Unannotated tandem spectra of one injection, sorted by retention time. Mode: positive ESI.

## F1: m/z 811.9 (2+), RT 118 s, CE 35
666.1 | 56
666.9 | 102
679.9 | 101
680.7 | 451
681.4 | 85
722.7 | 51
723.5 | 113
728.3 | 70
736.7 | 310
737.4 | 999
788.8 | 207
789.4 | 50
794.1 | 134
802.4 | 39
1065.5 | 29
1066.5 | 53
1067.5 | 52
1164.5 | 45
1165.6 | 131
1166.5 | 121
1222.5 | 42
1223.6 | 63

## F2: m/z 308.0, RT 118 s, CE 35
175.1 | 73
180.1 | 26
202.1 | 271
208.1 | 87
209.2 | 86
216.2 | 32
223.1 | 22
237.9 | 31
244.0 | 881
245.1 | 129
265.9 | 506
280.0 | 999

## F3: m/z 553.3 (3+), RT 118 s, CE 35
426.1 | 152
451.3 | 129
457.1 | 244
481.1 | 131
489.8 | 124
527.4 | 143
529.4 | 111
533.7 | 195
538.5 | 149
541.6 | 296
575.3 | 306
622.1 | 212
631.9 | 516
676.2 | 239
677.0 | 213
680.3 | 133
681.7 | 219
690.5 | 999
701.6 | 288
733.0 | 213
747.2 | 164
820.9 | 150

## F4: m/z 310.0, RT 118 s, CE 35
175.0 | 31
177.1 | 56
202.1 | 110
204.1 | 194
208.1 | 41
209.2 | 60
210.2 | 32
211.1 | 28
218.0 | 20
244.1 | 267
245.2 | 77
246.1 | 531
247.0 | 84
267.9 | 529
282.0 | 999

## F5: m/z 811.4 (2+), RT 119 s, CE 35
308.2 | 29
456.2 | 29
666.3 | 178
667.0 | 43
671.7 | 38
680.2 | 578
681.0 | 198
722.8 | 165
723.5 | 60
728.2 | 84
736.8 | 999
737.5 | 334
788.5 | 237
793.5 | 89
794.3 | 59
995.4 | 37
1066.5 | 88
1164.5 | 86
1165.6 | 223
1166.6 | 79
1221.6 | 35
1222.5 | 84

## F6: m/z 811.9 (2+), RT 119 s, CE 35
666.6 | 229
672.1 | 50
680.1 | 223
680.9 | 441
723.3 | 243
728.7 | 74
736.8 | 536
737.5 | 999
788.9 | 228
794.0 | 90
794.8 | 35
995.3 | 33
996.5 | 43
1065.4 | 47
1066.4 | 82
1067.5 | 65
1164.5 | 58
1165.5 | 156
1166.6 | 147
1167.6 | 39
1222.4 | 38
1223.6 | 61

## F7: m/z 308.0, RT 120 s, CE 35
175.1 | 89
180.1 | 29
202.0 | 254
208.1 | 70
209.1 | 107
223.0 | 24
238.0 | 24
244.1 | 819
245.1 | 109
265.9 | 471
280.0 | 999

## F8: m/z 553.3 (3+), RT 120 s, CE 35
332.8 | 118
426.1 | 277
451.5 | 182
457.2 | 220
474.1 | 144
481.4 | 153
529.2 | 131
532.2 | 264
533.6 | 383
538.3 | 174
541.6 | 322
542.3 | 159
547.4 | 187
575.4 | 335
621.8 | 180
631.9 | 321
632.7 | 129
676.4 | 306
677.3 | 132
690.4 | 999
701.5 | 285
747.1 | 148

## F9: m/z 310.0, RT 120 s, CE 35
175.1 | 34
177.2 | 56
202.0 | 102
204.1 | 187
208.1 | 54
209.1 | 56
210.2 | 24
211.2 | 32
240.0 | 27
244.1 | 299
245.1 | 76
246.1 | 579
247.1 | 71
268.0 | 538
282.0 | 999

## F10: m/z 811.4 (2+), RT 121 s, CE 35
666.1 | 136
666.9 | 53
671.5 | 26
680.2 | 429
680.9 | 146
722.9 | 127
728.0 | 85
736.9 | 999
737.9 | 53
788.4 | 138
789.2 | 53
793.6 | 85
794.6 | 20
994.4 | 24
995.5 | 25
1065.4 | 32
1066.4 | 72
1164.5 | 90
1165.6 | 157
1166.6 | 44
1221.5 | 23
1222.5 | 57

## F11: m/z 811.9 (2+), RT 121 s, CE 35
666.2 | 63
667.0 | 87
679.9 | 113
680.8 | 497
722.7 | 55
723.6 | 89
728.7 | 44
737.1 | 999
738.0 | 170
789.0 | 225
794.1 | 81
802.3 | 22
996.5 | 22
1066.4 | 60
1067.5 | 51
1164.7 | 67
1165.7 | 89
1166.5 | 110
1167.4 | 21
1222.6 | 50
1223.5 | 61
1224.5 | 22

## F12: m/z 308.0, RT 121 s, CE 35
175.0 | 91
180.2 | 27
202.1 | 289
208.1 | 74
209.2 | 102
216.0 | 21
238.1 | 22
244.0 | 853
245.2 | 125
265.9 | 478
280.0 | 999

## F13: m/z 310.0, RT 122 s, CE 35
175.0 | 35
177.1 | 57
202.1 | 92
204.1 | 177
208.2 | 55
209.1 | 58
210.3 | 25
211.2 | 27
240.1 | 39
244.1 | 304
245.3 | 90
246.1 | 554
247.1 | 104
267.9 | 540
282.0 | 999

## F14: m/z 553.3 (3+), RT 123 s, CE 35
426.0 | 234
451.4 | 114
457.3 | 182
460.6 | 137
519.5 | 112
529.2 | 106
532.1 | 107
533.5 | 256
538.9 | 93
541.9 | 399
575.4 | 343
621.9 | 268
632.0 | 478
676.6 | 170
681.7 | 141
682.5 | 93
690.5 | 999
691.4 | 110
701.6 | 238
732.9 | 234
733.7 | 120
747.0 | 160

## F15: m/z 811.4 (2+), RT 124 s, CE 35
456.1 | 24
666.2 | 105
666.9 | 32
679.7 | 68
680.4 | 569
681.4 | 35
691.5 | 22
722.8 | 104
723.4 | 30
727.6 | 32
728.4 | 43
736.9 | 999
737.9 | 51
788.5 | 126
793.5 | 109
995.4 | 25
1065.4 | 26
1066.5 | 47
1164.5 | 98
1165.5 | 159
1166.6 | 45
1222.5 | 116

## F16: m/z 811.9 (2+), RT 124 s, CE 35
665.7 | 33
666.8 | 179
672.1 | 34
680.0 | 238
680.9 | 478
722.8 | 72
723.5 | 180
728.4 | 65
736.7 | 420
737.4 | 999
788.9 | 218
794.1 | 128
994.5 | 32
1065.6 | 59
1066.6 | 46
1067.5 | 45
1164.5 | 36
1165.5 | 95
1166.5 | 164
1167.6 | 34
1222.5 | 41
1223.6 | 67

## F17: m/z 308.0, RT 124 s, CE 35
175.1 | 76
180.2 | 42
202.0 | 251
208.1 | 85
209.1 | 92
216.1 | 26
238.0 | 35
244.1 | 863
245.0 | 114
265.9 | 517
280.0 | 999

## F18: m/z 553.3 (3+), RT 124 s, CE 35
426.0 | 178
451.3 | 101
457.0 | 91
494.5 | 105
527.8 | 177
529.6 | 169
532.3 | 147
533.4 | 304
538.4 | 100
541.8 | 424
547.5 | 157
575.5 | 341
621.8 | 234
631.7 | 226
632.5 | 191
676.5 | 245
690.6 | 999
691.3 | 126
701.5 | 137
724.7 | 92
733.1 | 254
747.1 | 159

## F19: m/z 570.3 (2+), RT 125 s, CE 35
408.5 | 29
449.1 | 31
483.1 | 55
492.1 | 65
505.8 | 44
506.4 | 31
539.3 | 36
540.0 | 31
541.5 | 999
548.6 | 24
561.3 | 80
561.9 | 58

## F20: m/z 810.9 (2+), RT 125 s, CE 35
308.3 | 25
665.9 | 68
666.6 | 57
680.0 | 541
680.9 | 39
722.5 | 165
727.7 | 63
736.6 | 999
737.4 | 63
780.3 | 21
787.9 | 118
788.5 | 87
793.1 | 101
793.9 | 21
994.4 | 43
1065.4 | 74
1066.5 | 37
1164.5 | 175
1165.5 | 76
1221.6 | 79
1222.5 | 39

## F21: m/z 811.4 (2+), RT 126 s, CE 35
665.9 | 45
666.5 | 134
680.2 | 553
681.0 | 145
722.8 | 101
723.4 | 51
727.9 | 38
728.6 | 41
736.7 | 999
737.4 | 346
787.9 | 35
788.5 | 200
793.3 | 79
794.1 | 74
802.1 | 32
1065.4 | 47
1066.4 | 75
1164.5 | 97
1165.5 | 175
1166.5 | 69
1221.6 | 42
1222.5 | 77

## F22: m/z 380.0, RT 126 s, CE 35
311.9 | 999

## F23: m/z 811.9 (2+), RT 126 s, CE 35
665.6 | 41
666.9 | 192
680.2 | 224
680.9 | 450
681.9 | 27
723.4 | 153
728.3 | 31
736.6 | 304
737.4 | 999
738.4 | 24
788.4 | 28
789.0 | 200
794.0 | 106
794.7 | 27
1065.4 | 28
1066.4 | 42
1067.5 | 43
1164.5 | 42
1165.5 | 123
1166.6 | 128
1222.6 | 33
1223.6 | 78

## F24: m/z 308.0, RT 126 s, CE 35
175.0 | 91
180.2 | 36
202.1 | 307
208.1 | 68
209.2 | 86
244.0 | 999
245.1 | 110
265.9 | 562
280.1 | 982

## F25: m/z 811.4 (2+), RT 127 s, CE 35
666.2 | 114
667.0 | 40
680.2 | 421
681.0 | 107
722.7 | 115
723.6 | 43
727.7 | 20
736.9 | 999
737.8 | 35
788.2 | 138
788.9 | 62
793.7 | 70
802.1 | 25
994.4 | 21
995.4 | 34
1065.4 | 28
1066.5 | 70
1164.4 | 90
1165.6 | 144
1166.6 | 53
1221.6 | 24
1222.4 | 64

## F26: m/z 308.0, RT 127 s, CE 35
175.1 | 96
180.2 | 20
202.1 | 263
208.1 | 74
209.2 | 74
223.2 | 26
238.0 | 22
244.1 | 926
245.0 | 120
266.0 | 440
280.1 | 999

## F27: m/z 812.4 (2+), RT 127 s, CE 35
666.6 | 99
667.4 | 85
680.2 | 171
681.1 | 567
681.9 | 114
723.1 | 113
723.9 | 112
729.2 | 62
737.0 | 476
737.9 | 999
789.3 | 196
790.0 | 79
794.5 | 136
795.3 | 58
996.4 | 39
1067.5 | 63
1068.5 | 48
1165.6 | 106
1166.6 | 137
1167.6 | 136
1223.7 | 55
1224.6 | 47

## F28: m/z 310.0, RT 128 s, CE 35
175.1 | 28
177.0 | 49
180.1 | 20
202.0 | 70
204.0 | 169
208.2 | 50
209.1 | 63
210.2 | 21
211.2 | 22
225.0 | 25
240.0 | 26
244.1 | 321
245.0 | 47
246.0 | 510
247.1 | 68
267.9 | 476
282.0 | 999

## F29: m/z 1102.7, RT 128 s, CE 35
339.1 | 64
485.2 | 162
486.2 | 216
487.3 | 83
504.4 | 58
505.2 | 39
536.0 | 40
599.3 | 41
607.3 | 77
608.2 | 71
632.2 | 36
633.1 | 58
647.3 | 165
648.2 | 281
665.3 | 643
666.3 | 999
860.6 | 30
892.2 | 120
893.2 | 82
971.5 | 53
1044.4 | 211
1084.4 | 396

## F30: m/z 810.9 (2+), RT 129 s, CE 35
308.2 | 52
439.2 | 38
666.1 | 272
671.1 | 52
679.8 | 642
680.5 | 481
722.6 | 273
727.6 | 93
736.3 | 999
736.9 | 862
787.8 | 190
788.5 | 120
793.1 | 128
801.5 | 55
994.4 | 78
995.4 | 41
1065.4 | 137
1066.5 | 70
1164.5 | 286
1165.5 | 193
1221.5 | 138
1222.5 | 102

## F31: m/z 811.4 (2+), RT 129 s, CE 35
308.2 | 27
666.3 | 182
680.2 | 556
681.0 | 142
722.8 | 149
723.6 | 37
727.8 | 38
728.4 | 39
736.7 | 999
737.5 | 257
788.5 | 221
793.5 | 104
994.4 | 24
995.4 | 35
1065.5 | 62
1066.5 | 83
1164.5 | 101
1165.6 | 192
1166.5 | 44
1221.7 | 46
1222.6 | 74
1223.7 | 24

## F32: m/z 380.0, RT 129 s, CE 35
310.2 | 102
311.1 | 339
312.0 | 999

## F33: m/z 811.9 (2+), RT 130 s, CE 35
666.6 | 143
680.3 | 320
681.0 | 427
723.2 | 150
724.0 | 43
728.6 | 95
736.8 | 570
737.5 | 999
788.9 | 279
794.1 | 141
802.5 | 41
995.4 | 39
996.6 | 32
1065.7 | 41
1066.5 | 68
1067.5 | 55
1164.5 | 52
1165.4 | 127
1166.5 | 170
1167.6 | 40
1222.6 | 46
1223.5 | 75

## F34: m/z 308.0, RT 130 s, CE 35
175.2 | 68
180.1 | 37
202.1 | 305
208.1 | 54
209.2 | 71
223.1 | 30
238.0 | 38
244.1 | 804
245.1 | 116
266.0 | 491
280.0 | 999

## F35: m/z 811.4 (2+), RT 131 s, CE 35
308.1 | 25
666.2 | 160
667.0 | 53
680.2 | 592
680.9 | 117
681.5 | 39
722.9 | 146
723.6 | 28
728.2 | 50
736.7 | 999
737.5 | 360
788.5 | 261
793.4 | 58
794.1 | 87
802.1 | 26
995.5 | 28
1065.4 | 47
1066.4 | 85
1164.5 | 108
1165.5 | 183
1166.4 | 60
1222.5 | 84

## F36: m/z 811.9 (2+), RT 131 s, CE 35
666.0 | 56
666.6 | 144
667.5 | 34
679.7 | 61
680.7 | 517
722.6 | 44
723.4 | 185
728.5 | 88
736.7 | 273
737.5 | 999
788.8 | 134
789.5 | 88
793.8 | 34
794.6 | 95
1066.5 | 57
1067.4 | 64
1164.6 | 36
1165.6 | 84
1166.6 | 119
1167.6 | 40
1222.5 | 41
1223.4 | 34

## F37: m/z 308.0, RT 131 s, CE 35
175.0 | 66
180.2 | 24
202.0 | 245
208.1 | 92
209.2 | 74
216.0 | 27
238.2 | 27
244.0 | 861
245.1 | 127
266.0 | 531
280.0 | 999

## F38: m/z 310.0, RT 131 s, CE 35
175.1 | 32
177.1 | 56
180.2 | 25
202.1 | 87
204.1 | 177
208.2 | 58
209.2 | 64
210.2 | 35
225.0 | 25
240.0 | 23
244.1 | 231
245.4 | 80
246.1 | 480
247.1 | 69
268.0 | 468
282.0 | 999

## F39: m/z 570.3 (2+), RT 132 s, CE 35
449.0 | 29
482.9 | 64
491.8 | 31
492.4 | 21
505.9 | 78
539.3 | 44
541.5 | 999
561.6 | 150

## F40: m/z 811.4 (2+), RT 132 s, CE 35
666.2 | 184
667.0 | 31
680.1 | 615
680.9 | 159
722.6 | 164
723.5 | 43
728.1 | 55
736.3 | 446
737.0 | 999
788.2 | 218
789.0 | 55
793.7 | 119
994.4 | 54
995.5 | 35
1065.5 | 72
1066.5 | 67
1164.5 | 181
1165.5 | 185
1166.5 | 50
1221.5 | 65
1222.5 | 65
1223.6 | 35

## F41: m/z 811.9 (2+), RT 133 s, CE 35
308.4 | 37
666.8 | 163
680.2 | 289
680.9 | 422
722.6 | 51
723.5 | 121
728.3 | 58
736.7 | 310
737.4 | 999
788.9 | 315
794.1 | 148
794.9 | 28
1065.4 | 30
1066.5 | 61
1067.5 | 57
1164.7 | 71
1165.7 | 104
1166.6 | 128
1167.6 | 47
1221.6 | 30
1222.7 | 44
1223.6 | 61

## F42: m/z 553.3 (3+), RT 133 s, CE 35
421.2 | 140
426.0 | 229
451.4 | 376
457.0 | 178
468.0 | 209
519.9 | 214
529.4 | 198
532.1 | 120
533.5 | 270
538.1 | 230
541.8 | 502
575.4 | 354
621.8 | 355
630.3 | 124
632.0 | 411
676.9 | 162
682.1 | 140
690.5 | 999
701.7 | 321
732.9 | 281
733.7 | 126
747.1 | 220

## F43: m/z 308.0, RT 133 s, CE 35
175.1 | 91
180.1 | 30
202.1 | 318
208.1 | 85
209.1 | 85
223.1 | 29
238.0 | 28
244.1 | 899
245.1 | 129
266.0 | 461
280.0 | 999

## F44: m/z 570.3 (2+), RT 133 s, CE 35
408.2 | 21
440.2 | 21
449.0 | 23
483.0 | 60
492.0 | 53
505.8 | 54
506.4 | 29
539.6 | 75
541.5 | 999
548.3 | 22
561.3 | 90
562.0 | 39

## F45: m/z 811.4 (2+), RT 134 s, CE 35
308.2 | 28
666.2 | 108
666.9 | 28
680.3 | 562
722.7 | 113
723.5 | 35
727.9 | 40
736.9 | 999
738.0 | 25
788.3 | 153
789.0 | 56
793.6 | 104
994.4 | 22
995.5 | 22
1065.5 | 32
1066.5 | 56
1164.5 | 68
1165.5 | 149
1166.5 | 45
1221.6 | 27
1222.5 | 71
1223.6 | 21

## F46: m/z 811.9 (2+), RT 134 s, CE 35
308.2 | 37
666.2 | 90
667.0 | 114
672.1 | 39
680.1 | 286
680.9 | 533
722.8 | 71
723.5 | 147
727.9 | 43
728.6 | 41
736.7 | 364
737.3 | 999
738.0 | 170
789.0 | 297
794.1 | 179
1066.5 | 64
1067.5 | 60
1164.6 | 83
1165.5 | 115
1166.6 | 193
1222.5 | 55
1223.6 | 71

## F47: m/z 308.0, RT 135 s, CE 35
175.1 | 89
180.2 | 45
202.0 | 277
208.1 | 69
209.1 | 98
216.2 | 30
223.0 | 23
238.0 | 34
244.1 | 905
245.1 | 124
265.9 | 461
280.0 | 999

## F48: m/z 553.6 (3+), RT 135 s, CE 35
425.8 | 154
451.5 | 135
460.7 | 201
468.1 | 225
481.2 | 122
527.8 | 178
532.8 | 139
533.7 | 160
542.0 | 688
575.2 | 292
608.0 | 157
622.8 | 366
631.8 | 302
632.7 | 180
676.3 | 227
690.5 | 999
701.7 | 173
733.2 | 194
733.9 | 136
746.8 | 136
747.6 | 143
821.1 | 143

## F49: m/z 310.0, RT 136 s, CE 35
175.1 | 32
177.1 | 55
202.1 | 110
204.0 | 166
208.1 | 49
209.2 | 53
210.1 | 29
211.2 | 32
225.0 | 25
240.0 | 29
244.1 | 293
245.0 | 69
246.1 | 542
247.1 | 90
267.9 | 473
282.0 | 999

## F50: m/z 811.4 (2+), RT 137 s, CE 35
666.3 | 132
667.0 | 53
680.3 | 747
681.5 | 51
722.8 | 154
723.5 | 38
727.9 | 44
736.4 | 294
737.0 | 999
738.0 | 42
780.5 | 32
788.4 | 340
793.6 | 88
794.4 | 52
801.9 | 33
995.5 | 46
1065.5 | 70
1066.5 | 76
1164.6 | 93
1165.5 | 198
1166.6 | 75
1222.5 | 86

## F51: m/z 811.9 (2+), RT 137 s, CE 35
666.7 | 148
667.4 | 39
680.2 | 251
681.0 | 518
722.8 | 81
723.5 | 138
728.3 | 70
736.7 | 348
737.4 | 999
788.8 | 227
789.6 | 45
794.2 | 117
995.5 | 32
1066.5 | 47
1067.5 | 72
1164.5 | 49
1165.5 | 111
1166.5 | 146
1167.5 | 40
1221.6 | 33
1222.6 | 53
1223.5 | 72

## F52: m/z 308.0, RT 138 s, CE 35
175.1 | 57
180.1 | 28
202.0 | 248
208.1 | 77
209.1 | 59
216.1 | 20
223.0 | 32
238.1 | 38
244.1 | 808
245.1 | 117
265.9 | 459
280.1 | 999

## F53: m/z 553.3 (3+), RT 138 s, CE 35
425.7 | 138
457.0 | 159
460.8 | 148
468.1 | 117
481.4 | 165
532.2 | 139
533.6 | 211
538.5 | 236
541.8 | 445
547.3 | 135
575.4 | 348
583.3 | 128
621.7 | 227
630.5 | 166
632.0 | 506
676.5 | 311
690.5 | 999
691.5 | 189
701.5 | 243
732.8 | 142
733.5 | 210
747.0 | 121

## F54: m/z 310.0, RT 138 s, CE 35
175.1 | 28
177.2 | 51
202.1 | 123
204.1 | 202
208.1 | 46
209.1 | 59
210.1 | 27
211.2 | 26
225.1 | 27
239.9 | 29
244.1 | 303
245.1 | 60
246.1 | 559
247.1 | 85
267.9 | 509
282.0 | 999

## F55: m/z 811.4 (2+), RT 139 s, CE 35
666.2 | 111
666.9 | 38
671.8 | 31
680.2 | 479
681.0 | 99
722.7 | 129
727.7 | 29
728.4 | 39
736.7 | 999
737.4 | 220
787.9 | 41
788.6 | 171
793.2 | 61
793.9 | 75
995.4 | 34
1065.4 | 62
1066.4 | 74
1164.5 | 104
1165.6 | 155
1166.6 | 38
1221.6 | 47
1222.6 | 62

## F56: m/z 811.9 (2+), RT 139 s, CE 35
666.2 | 72
666.9 | 140
680.2 | 283
680.9 | 612
722.5 | 43
723.4 | 191
728.3 | 49
729.1 | 44
736.6 | 328
737.3 | 999
738.0 | 237
789.0 | 288
793.7 | 59
794.4 | 65
1066.5 | 48
1067.5 | 95
1164.5 | 59
1165.5 | 116
1166.5 | 198
1167.5 | 42
1222.6 | 48
1223.6 | 75

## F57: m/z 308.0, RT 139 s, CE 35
175.1 | 105
180.1 | 48
202.1 | 293
208.2 | 77
209.1 | 96
216.0 | 32
223.1 | 25
238.1 | 47
244.0 | 999
245.1 | 127
266.0 | 539
280.0 | 992

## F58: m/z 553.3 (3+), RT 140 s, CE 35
425.7 | 177
451.3 | 152
466.5 | 190
467.7 | 175
489.9 | 191
498.5 | 194
519.5 | 197
533.8 | 148
541.8 | 329
575.7 | 405
583.2 | 149
622.0 | 275
630.5 | 179
632.0 | 654
676.5 | 302
680.4 | 134
690.6 | 999
691.4 | 133
701.3 | 233
702.3 | 131
733.0 | 198
746.9 | 163

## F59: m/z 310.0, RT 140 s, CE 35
175.1 | 32
177.1 | 55
202.1 | 89
204.1 | 163
208.2 | 49
209.2 | 59
210.2 | 27
211.2 | 23
225.1 | 29
240.1 | 29
244.1 | 310
245.2 | 76
246.1 | 554
247.1 | 83
268.0 | 487
282.0 | 999

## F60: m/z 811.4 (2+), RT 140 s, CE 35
666.2 | 148
672.0 | 54
680.4 | 728
681.4 | 63
722.7 | 128
723.6 | 46
728.2 | 42
736.4 | 196
737.1 | 999
788.3 | 128
789.0 | 68
793.6 | 127
794.3 | 66
995.5 | 34
1065.5 | 42
1066.6 | 68
1067.7 | 35
1164.5 | 80
1165.5 | 239
1166.6 | 50
1221.6 | 41
1222.5 | 84

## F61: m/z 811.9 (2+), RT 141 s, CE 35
666.2 | 81
666.9 | 142
680.0 | 164
680.7 | 559
681.4 | 107
722.7 | 52
723.5 | 138
728.6 | 70
736.7 | 397
737.5 | 999
788.8 | 205
789.4 | 55
794.0 | 120
802.5 | 48
995.4 | 35
1066.4 | 57
1067.5 | 55
1164.5 | 63
1165.5 | 126
1166.5 | 165
1222.5 | 50
1223.5 | 65

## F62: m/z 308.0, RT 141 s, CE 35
175.2 | 63
180.1 | 36
202.1 | 264
208.1 | 90
209.2 | 77
216.2 | 25
223.1 | 27
238.2 | 33
244.1 | 774
245.2 | 131
265.9 | 456
280.0 | 999

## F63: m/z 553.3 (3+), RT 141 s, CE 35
332.8 | 173
425.7 | 310
457.1 | 226
466.6 | 386
473.6 | 253
481.2 | 203
532.3 | 149
534.0 | 188
541.7 | 716
558.2 | 211
576.2 | 220
630.9 | 188
632.1 | 192
664.6 | 137
677.0 | 143
681.6 | 210
690.5 | 999
701.2 | 230
725.4 | 198
733.7 | 331
738.2 | 164
821.0 | 138

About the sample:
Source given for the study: Spinacia oleracea
Instrument: LTQ-FT (Thermo Fisher Scientific)
Sample: cultivar: Kanaji; organism: Spinacia oleracea; tissue: leaf
Dataset: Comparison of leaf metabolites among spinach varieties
